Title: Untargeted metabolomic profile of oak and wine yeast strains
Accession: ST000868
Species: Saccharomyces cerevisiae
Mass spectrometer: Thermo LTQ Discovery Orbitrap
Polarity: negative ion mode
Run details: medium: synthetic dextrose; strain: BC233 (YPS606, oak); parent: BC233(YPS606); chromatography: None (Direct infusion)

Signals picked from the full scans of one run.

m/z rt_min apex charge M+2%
180.060 0.28 5.3e4 - -
158.971 0.28 3.7e4 - -
213.186 0.28 3.5e4 - -
419.955 0.28 2.5e4 - -
529.463 0.28 4.0e4 - -
66.085 0.28 2.5e4 - -
112.986 0.29 6.5e4 - -
251.098 0.29 4.6e4 - -
115.077 0.31 4.1e4 - -
198.906 0.32 6.0e4 - -
238.860 0.32 6.0e4 - -
304.849 0.32 5.8e4 - -
154.916 0.32 4.7e4 - -
128.960 0.32 4.3e4 - -
281.108 0.32 9.3e4 - -
150.948 0.32 4.5e4 - -
276.854 0.33 1.0e5 - -
188.903 0.33 3.5e4 - -
194.940 0.34 7.4e4 - -
318.901 0.34 5.9e4 - -
143.012 0.34 4.6e4 - -
147.068 0.34 4.3e4 - -
156.945 0.34 3.7e4 - -
127.038 0.35 5.0e4 - -
295.265 0.35 4.4e4 - -
206.929 0.35 4.0e4 - -
320.844 0.36 6.8e4 - -
222.903 0.36 4.4e4 - -
336.818 0.36 3.6e4 - -
294.876 0.36 3.2e4 - -
316.506 0.36 2.3e4 - -
256.873 0.36 2.2e4 - -
103.040 0.37 9.8e5 1 -
220.888 0.37 5.6e5 - -
236.861 0.37 1.9e5 - -
59.050 0.37 1.7e5 - -
173.105 0.37 1.6e5 - -
160.950 0.37 1.5e5 - -
116.960 0.37 1.2e5 - -
115.017 0.37 9.1e4 - -
304.870 0.37 6.5e4 - -
195.087 0.37 6.3e4 - -
195.781 0.37 5.5e4 - -
166.937 0.37 4.2e4 - -
196.963 0.37 4.2e4 - -
264.950 0.37 3.8e4 - -
137.028 0.37 9.0e5 - -
192.994 0.37 1.4e5 - -
222.886 0.37 7.6e4 - -
211.061 0.37 5.9e4 - -
358.800 0.37 3.7e4 - -
254.907 0.37 2.7e4 - -
144.955 0.38 3.3e4 - -
195.796 0.39 3.3e4 - -
288.875 0.40 7.6e4 - -
248.976 0.40 4.6e4 - -
699.476 0.40 4.1e4 - -
230.950 0.40 3.4e4 - -
317.025 0.40 3.4e4 - -
262.879 0.40 2.8e4 - -
263.028 0.40 2.5e4 - -
316.718 0.40 2.5e4 - -
342.826 0.41 1.1e5 - -
270.849 0.41 5.4e4 - -
257.240 0.41 4.3e4 - -
354.832 0.41 4.1e4 - -
185.155 0.41 2.3e4 - -
157.064 0.41 1.1e5 - -
332.852 0.41 6.8e4 - -
339.201 0.41 2.7e4 - -
260.880 0.42 1.9e5 - -
399.896 0.42 3.6e4 - -
137.028 0.44 9.0e5 - -
302.927 0.44 9.7e4 - -
150.948 0.44 4.0e4 - -
254.875 0.45 1.3e5 - -
159.007 0.45 9.7e4 - -
311.169 0.46 3.5e4 - -
439.274 0.46 3.0e4 - -
206.929 0.46 3.0e4 - -
308.927 0.47 3.2e4 - -
250.907 0.47 2.5e4 - -
263.028 0.48 3.9e4 - -
699.477 0.48 3.8e4 - -
783.152 0.49 4.4e4 - -
116.963 0.49 2.8e4 - -
196.839 0.49 2.3e4 - -
366.845 0.50 4.5e4 - -
198.955 0.50 2.3e4 - -
104.044 0.52 3.6e4 - -
257.052 0.52 3.3e4 - -
112.938 0.53 3.9e4 - -
242.995 0.55 3.4e4 - -
250.145 0.56 5.0e4 - -
267.233 0.56 2.9e4 - -
316.624 0.56 2.5e4 - -
250.906 0.58 2.6e4 - -
316.206 0.58 2.5e4 - -
138.031 0.59 3.9e4 - -
699.486 0.59 3.7e4 - -
195.796 0.60 3.7e4 - -
178.963 0.60 2.2e4 - -
366.845 0.61 4.4e4 - -
198.955 0.61 3.1e4 - -
228.205 0.61 2.7e4 - -
76.970 0.62 5.6e5 - -
350.870 0.62 4.3e4 - -
258.921 0.62 3.9e4 - -
274.868 0.62 2.7e4 - -
274.882 0.63 3.5e4 - -
367.359 0.63 3.2e4 - -
234.872 0.63 2.8e4 - -
216.125 0.63 2.7e4 - -
354.835 0.63 2.3e4 - -
263.028 0.64 3.7e4 - -
295.265 0.64 3.0e4 - -
66.085 0.64 2.3e4 - -
316.759 0.66 2.8e4 - -
233.002 0.67 2.5e4 - -
256.927 0.68 2.6e4 - -
316.735 0.68 2.1e4 - -
